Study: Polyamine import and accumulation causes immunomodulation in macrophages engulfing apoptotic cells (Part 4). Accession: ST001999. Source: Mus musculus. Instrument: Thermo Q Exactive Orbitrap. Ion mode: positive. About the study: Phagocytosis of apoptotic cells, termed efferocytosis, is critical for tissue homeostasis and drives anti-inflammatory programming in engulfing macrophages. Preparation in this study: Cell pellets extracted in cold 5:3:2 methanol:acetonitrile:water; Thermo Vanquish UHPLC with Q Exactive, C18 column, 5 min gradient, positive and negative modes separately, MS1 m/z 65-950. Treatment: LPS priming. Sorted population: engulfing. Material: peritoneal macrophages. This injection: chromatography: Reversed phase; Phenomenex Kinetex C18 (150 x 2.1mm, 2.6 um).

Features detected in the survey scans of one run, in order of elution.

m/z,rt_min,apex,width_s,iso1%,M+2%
66.035,3.70,3.2e4,15,-,-
122.059,3.70,3.0e4,10,-,-
133.051,3.70,2.8e4,5,-,-
100.069,3.70,2.5e4,2,-,-
96.045,3.70,2.3e4,9,-,-
72.045,3.71,7.7e5,2,-,-
154.061,3.71,2.0e5,34,-,-
84.081,3.71,7.9e4,28,-,-
96.064,3.71,7.3e4,15,-,-
114.068,3.71,6.3e4,14,-,-
166.061,3.71,6.0e4,15,-,-
159.066,3.71,5.2e4,16,-,-
130.097,3.71,2.5e4,4,-,-
144.102,3.71,2.2e4,3,-,-
178.116,3.71,2.1e4,3,-,-
171.099,3.72,1.1e5,89,-,-
79.030,3.72,5.8e4,24,-,-
97.053,3.72,2.5e4,2,-,-
100.067,3.72,9.4e4,3,-,-
150.090,3.72,8.2e4,30,-,-
170.056,3.72,5.4e4,3,-,-
142.086,3.72,3.9e4,23,-,-
73.066,3.72,3.1e4,22,-,-
703.504,3.72,2.9e4,2,-,-
125.058,3.72,2.7e4,15,-,-
114.042,3.72,2.4e4,6,-,-
138.906,3.73,6.1e4,16,-,-
86.037,3.73,5.3e4,2,-,-
100.060,3.74,1.7e5,3,-,-
80.949,3.77,1.1e6,1,-,-
338.340,3.77,2.3e5,1,-,-
217.104,3.78,1.4e6,2,-,-
222.954,3.78,1.0e6,1,-,-
284.330,3.78,9.5e5,2,-,-
65.020,3.78,9.0e5,1,-,-
413.884,3.78,8.9e5,1,-,-
345.896,3.78,8.7e5,1,-,-
224.987,3.78,8.4e5,7,-,-
277.909,3.78,8.1e5,1,-,-
317.902,3.78,8.0e5,1,-,-
